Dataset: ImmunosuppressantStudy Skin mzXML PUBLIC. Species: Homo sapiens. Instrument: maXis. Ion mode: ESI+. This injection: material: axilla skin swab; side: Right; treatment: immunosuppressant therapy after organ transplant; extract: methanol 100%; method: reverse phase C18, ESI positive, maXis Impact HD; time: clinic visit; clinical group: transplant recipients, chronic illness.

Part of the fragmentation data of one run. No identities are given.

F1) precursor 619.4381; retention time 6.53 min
# dominant [> 50 %]
540.0068, 619.4390
# major [15–50 %]
393.9717, 475.9948, 477.9889, 558.0198
# minor [4–15 %]
289.9457, 413.9789, 415.9730, 455.9867

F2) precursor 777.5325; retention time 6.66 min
# dominant [> 50 %]
777.5322
# trace [≤ 4 %]
104.0093, 157.1191, 217.0401, 244.0983, 488.8765, 523.2640, 667.8710, 705.1755, 775.4665

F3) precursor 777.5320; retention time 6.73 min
# dominant [> 50 %]
777.5312
# minor [4–15 %]
157.1272, 251.8216, 273.2127, 283.0027, 283.2618, 451.3021, 675.6749, 677.4664

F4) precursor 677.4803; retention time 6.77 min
# dominant [> 50 %]
677.4802
# trace [≤ 4 %]
677.1774

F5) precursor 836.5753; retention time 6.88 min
# dominant [> 50 %]
836.5757
# minor [4–15 %]
89.0621, 193.0786, 216.1664, 233.0226, 363.9427
# trace [≤ 4 %]
177.1108, 497.8951, 557.2302, 635.1780

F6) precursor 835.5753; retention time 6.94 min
# dominant [> 50 %]
835.5752
# trace [≤ 4 %]
157.1203, 158.1095, 215.1429, 261.2173, 283.0293, 371.1738, 577.3827, 831.6285, 832.7508

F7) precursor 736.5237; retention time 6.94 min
# dominant [> 50 %]
735.5219
# major [15–50 %]
736.5251
# trace [≤ 4 %]
735.6851

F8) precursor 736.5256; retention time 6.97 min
# dominant [> 50 %]
735.5231
# major [15–50 %]
736.5258

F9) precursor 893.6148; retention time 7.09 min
# dominant [> 50 %]
893.6190
# minor [4–15 %]
215.1637
# trace [≤ 4 %]
140.1107, 184.0810, 208.9001, 286.9872, 296.2465, 518.8771, 891.4168

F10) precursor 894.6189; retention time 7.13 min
# dominant [> 50 %]
894.6213
# minor [4–15 %]
184.0722
# trace [≤ 4 %]
115.0777, 133.0938, 157.1205, 166.0881, 240.0548, 267.1180, 283.1469, 657.7861

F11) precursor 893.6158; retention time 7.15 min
# dominant [> 50 %]
893.6158
# minor [4–15 %]
157.1242, 889.6663
# trace [≤ 4 %]
160.1392, 184.0712, 475.1868, 549.3366, 580.9580, 642.4664, 854.6968

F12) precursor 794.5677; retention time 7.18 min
# dominant [> 50 %]
793.5645
# major [15–50 %]
794.5682

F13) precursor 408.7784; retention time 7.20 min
# dominant [> 50 %]
408.7755
# major [15–50 %]
97.0637, 122.9739, 138.9887, 172.9877, 251.0531, 327.0834, 328.0799, 371.2314, 374.0998

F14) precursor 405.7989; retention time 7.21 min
# dominant [> 50 %]
117.0894, 173.1616, 177.0210, 203.1098, 215.1257, 261.0987, 279.9259, 305.1768, 330.1995, 387.2811

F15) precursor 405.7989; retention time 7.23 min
# dominant [> 50 %]
155.0680, 174.0867, 215.1254, 229.0755, 261.1435, 273.1699, 289.1290, 302.0190, 311.2225, 331.2132

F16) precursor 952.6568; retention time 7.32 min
# dominant [> 50 %]
952.6591
# minor [4–15 %]
115.0683, 125.0962, 159.1335
# trace [≤ 4 %]
198.9838, 262.0645, 296.2907, 490.2417, 758.8512, 764.4736

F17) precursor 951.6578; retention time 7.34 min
# dominant [> 50 %]
951.6568
# trace [≤ 4 %]
88.0464, 89.0602, 133.0914, 157.1203, 215.1605, 570.0131, 947.6890, 948.7021, 949.6902

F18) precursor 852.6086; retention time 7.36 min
# dominant [> 50 %]
852.6094
# trace [≤ 4 %]
144.0725, 174.1604, 194.9984, 203.1747, 375.0399, 552.3235, 576.7899, 670.4465, 837.7529

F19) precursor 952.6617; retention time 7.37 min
# dominant [> 50 %]
952.6627
# minor [4–15 %]
120.9987, 239.1608, 313.2058, 343.9605, 392.7888, 573.3610, 798.4195, 949.7333

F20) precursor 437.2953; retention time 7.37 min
# dominant [> 50 %]
437.2975
# minor [4–15 %]
97.0283, 139.0849, 148.0726, 203.1151, 223.0871, 255.1539, 330.2029, 390.2590, 429.2839

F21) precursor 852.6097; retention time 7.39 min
# dominant [> 50 %]
851.6074
# major [15–50 %]
852.6097

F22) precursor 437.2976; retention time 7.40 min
# dominant [> 50 %]
437.2989
# minor [4–15 %]
115.1106, 273.1645, 312.2163, 369.2632, 371.2404
# trace [≤ 4 %]
137.0934, 170.0967, 235.0916, 311.2250

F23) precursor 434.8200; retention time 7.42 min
# dominant [> 50 %]
117.0914, 173.1528, 273.1651, 311.2209, 313.2081, 369.2594, 371.2434, 389.2509, 429.2807, 430.2852

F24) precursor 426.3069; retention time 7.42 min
# dominant [> 50 %]
115.0775, 117.0921, 311.2169, 369.2570, 371.2458, 389.2679
# major [15–50 %]
115.1087, 115.1266, 173.1505, 370.2638

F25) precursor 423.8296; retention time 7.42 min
# dominant [> 50 %]
117.0938, 173.1528, 311.2170, 371.2400, 387.2692
# major [15–50 %]
99.0791, 115.1102, 273.1719, 369.2574, 370.2699

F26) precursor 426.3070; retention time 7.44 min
# dominant [> 50 %]
311.2222, 369.2617, 371.2374, 387.2659
# major [15–50 %]
95.0864, 117.0942, 211.1340, 233.1798, 263.9581, 313.2024

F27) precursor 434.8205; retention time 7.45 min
# dominant [> 50 %]
117.0914, 154.0693, 173.1567, 273.1682, 311.2229, 369.2646, 371.2384, 387.2272, 387.2749, 429.2826

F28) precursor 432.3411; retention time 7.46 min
# dominant [> 50 %]
173.1541, 369.2639, 371.2522, 389.2483
# major [15–50 %]
117.0934, 158.9295, 207.0885, 331.2061, 370.2675, 372.2493

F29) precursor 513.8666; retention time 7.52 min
# dominant [> 50 %]
115.0730, 158.1296, 233.1718, 256.1697, 295.1868, 339.3044, 372.2453, 411.2711, 429.2812, 495.3149

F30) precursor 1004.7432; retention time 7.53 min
# dominant [> 50 %]
157.1233
# major [15–50 %]
215.1626, 1004.7495
# minor [4–15 %]
99.0802, 158.1271, 195.0985, 233.1733, 273.2056, 291.2178, 541.3871
